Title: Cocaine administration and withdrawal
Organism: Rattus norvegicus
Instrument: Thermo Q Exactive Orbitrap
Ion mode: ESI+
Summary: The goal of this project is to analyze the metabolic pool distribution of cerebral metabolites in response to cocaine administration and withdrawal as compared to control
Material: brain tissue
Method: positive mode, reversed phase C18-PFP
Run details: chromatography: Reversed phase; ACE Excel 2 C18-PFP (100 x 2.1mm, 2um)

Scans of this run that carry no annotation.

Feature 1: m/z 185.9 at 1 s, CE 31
# Ion m/z	Rel. Int. %
110.1	35.0
120.1	13.5
123.2	16.4
139.2	18.9
143.1	16.3
157.1	15.3
167.1	85.4
168.3	44.8
169.1	60.6
170.1	100.0

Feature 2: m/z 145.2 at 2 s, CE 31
# Ion m/z	Rel. Int. %
85.1	90.0
86.2	5.9
98.1	3.2
99.1	19.1
102.0	5.7
103.2	5.6
127.0	100.0

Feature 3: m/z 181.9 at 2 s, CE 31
# Ion m/z	Rel. Int. %
133.2	48.1
134.1	100.0
135.1	47.8
136.1	7.0
153.1	3.5
154.2	5.5
162.1	4.5
163.1	11.4
164.0	29.8
165.1	4.3

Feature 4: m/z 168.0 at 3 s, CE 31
# Ion m/z	Rel. Int. %
107.1	14.0
121.1	42.1
122.1	17.4
123.1	16.0
125.2	10.5
139.1	30.9
140.2	25.9
149.1	68.2
150.0	100.0
151.2	40.2

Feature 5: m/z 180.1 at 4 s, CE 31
# Ion m/z	Rel. Int. %
105.2	4.7
132.1	4.9
133.1	59.7
134.1	65.1
135.1	18.9
151.0	17.4
152.1	17.7
161.1	15.7
162.0	54.3
163.1	100.0

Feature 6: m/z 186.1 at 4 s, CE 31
# Ion m/z	Rel. Int. %
110.1	32.0
123.2	21.9
139.1	14.9
142.9	18.6
151.2	12.7
157.1	12.8
167.1	56.8
168.3	37.2
169.1	91.9
170.1	100.0

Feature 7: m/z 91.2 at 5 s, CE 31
# Ion m/z	Rel. Int. %
73.1	100.0
73.9	2.4
75.1	2.8

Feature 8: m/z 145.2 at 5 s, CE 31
# Ion m/z	Rel. Int. %
85.1	91.7
86.2	6.0
98.1	3.8
99.1	18.7
102.0	5.8
103.2	7.1
126.3	5.7
127.1	100.0

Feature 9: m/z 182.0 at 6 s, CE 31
# Ion m/z	Rel. Int. %
105.0	5.2
133.2	53.8
134.1	100.0
135.1	43.4
136.1	5.6
153.1	2.9
154.1	5.7
163.1	11.8
164.0	35.2
165.1	3.5

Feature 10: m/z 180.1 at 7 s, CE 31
# Ion m/z	Rel. Int. %
132.1	6.5
133.1	64.3
134.1	83.2
135.2	23.9
147.0	5.5
151.0	18.0
152.1	20.4
161.2	21.7
162.1	49.9
163.1	100.0

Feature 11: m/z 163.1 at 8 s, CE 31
# Ion m/z	Rel. Int. %
89.1	28.1
101.1	6.3
107.1	100.0
117.1	14.7
119.0	7.4
132.0	20.3
134.0	11.8
144.1	5.8
145.1	20.8
146.0	20.2

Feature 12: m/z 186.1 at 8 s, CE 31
# Ion m/z	Rel. Int. %
110.2	28.9
120.0	10.6
123.2	17.4
139.1	12.6
143.1	14.9
157.1	13.6
167.0	53.6
168.2	26.2
169.0	79.5
170.0	100.0

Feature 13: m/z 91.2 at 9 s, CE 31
# Ion m/z	Rel. Int. %
73.2	100.0
74.1	2.9
91.0	2.1

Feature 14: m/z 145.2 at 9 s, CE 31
# Ion m/z	Rel. Int. %
85.1	97.3
86.1	6.4
98.2	4.0
99.1	18.0
102.0	5.6
103.2	6.7
126.1	5.3
127.1	100.0

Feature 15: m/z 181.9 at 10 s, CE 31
# Ion m/z	Rel. Int. %
133.2	45.8
134.1	100.0
135.1	40.0
136.1	5.8
153.2	3.0
154.2	4.4
162.1	3.3
163.3	17.2
164.0	24.6
165.1	2.6

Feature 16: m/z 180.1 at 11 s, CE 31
# Ion m/z	Rel. Int. %
132.1	5.8
133.2	58.8
134.1	69.6
135.2	18.6
138.2	4.3
151.0	12.2
152.1	19.7
161.3	21.6
162.1	47.7
163.1	100.0

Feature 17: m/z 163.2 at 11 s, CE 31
# Ion m/z	Rel. Int. %
89.1	27.2
101.0	7.3
107.0	100.0
117.1	13.3
118.0	7.2
119.0	6.1
132.0	21.9
133.9	16.1
144.9	22.6
145.9	45.0

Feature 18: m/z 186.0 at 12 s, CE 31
# Ion m/z	Rel. Int. %
110.1	29.8
120.1	13.5
123.2	18.3
139.1	13.2
142.9	19.7
157.1	15.9
167.1	72.6
168.3	35.9
169.1	94.2
170.0	100.0

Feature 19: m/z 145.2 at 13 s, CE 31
# Ion m/z	Rel. Int. %
85.1	100.0
86.2	6.2
98.2	3.5
99.1	16.2
102.0	6.0
103.2	6.6
126.1	3.9
127.1	98.9
128.1	2.3

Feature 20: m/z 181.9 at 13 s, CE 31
# Ion m/z	Rel. Int. %
133.2	52.4
134.1	100.0
135.1	43.4
136.1	7.2
153.1	4.0
154.2	4.4
162.1	3.5
163.2	14.7
164.0	29.3
165.0	4.0

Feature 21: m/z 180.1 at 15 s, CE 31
# Ion m/z	Rel. Int. %
132.1	6.4
133.1	59.7
134.1	76.4
135.1	18.4
147.0	4.4
151.0	12.4
152.1	16.3
161.2	16.9
162.1	45.4
163.1	100.0

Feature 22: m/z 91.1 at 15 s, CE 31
# Ion m/z	Rel. Int. %
63.0	2.5
72.3	12.7
73.2	100.0

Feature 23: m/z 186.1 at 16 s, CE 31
# Ion m/z	Rel. Int. %
110.1	32.0
120.1	11.7
123.2	20.7
142.9	17.7
151.2	15.0
157.1	13.0
167.1	64.1
168.3	36.8
169.1	100.0
170.1	99.7

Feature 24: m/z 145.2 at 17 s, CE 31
# Ion m/z	Rel. Int. %
85.1	100.0
86.2	6.7
98.2	3.0
99.2	18.3
102.0	5.4
103.2	6.2
126.2	4.0
127.1	97.3

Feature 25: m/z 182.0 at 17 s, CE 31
# Ion m/z	Rel. Int. %
105.1	4.9
133.2	52.3
134.1	100.0
135.1	44.3
136.2	7.9
154.2	5.8
162.0	4.0
163.2	17.7
164.0	32.0
165.1	4.9

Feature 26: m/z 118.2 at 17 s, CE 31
# Ion m/z	Rel. Int. %
58.2	4.5
59.2	3.6
71.1	4.2
72.2	100.0
75.1	10.2
90.2	8.0
99.2	5.5
100.1	31.7
101.1	11.6
118.1	11.3

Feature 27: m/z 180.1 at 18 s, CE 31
# Ion m/z	Rel. Int. %
132.4	7.3
133.1	50.9
134.1	59.0
135.2	16.9
145.0	3.6
151.1	16.4
152.1	15.5
161.0	13.4
162.0	50.0
163.2	100.0

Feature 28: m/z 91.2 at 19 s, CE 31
# Ion m/z	Rel. Int. %
73.1	100.0

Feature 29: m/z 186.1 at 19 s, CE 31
# Ion m/z	Rel. Int. %
110.1	28.5
120.1	15.0
123.1	23.1
139.1	14.5
143.0	18.8
151.1	12.2
167.1	61.4
168.3	41.7
169.0	87.3
170.1	100.0

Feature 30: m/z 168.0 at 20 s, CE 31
# Ion m/z	Rel. Int. %
107.1	13.4
121.0	40.4
122.1	17.6
123.1	15.7
125.1	17.2
139.1	32.6
140.2	30.2
149.1	61.8
150.0	100.0
151.2	41.4
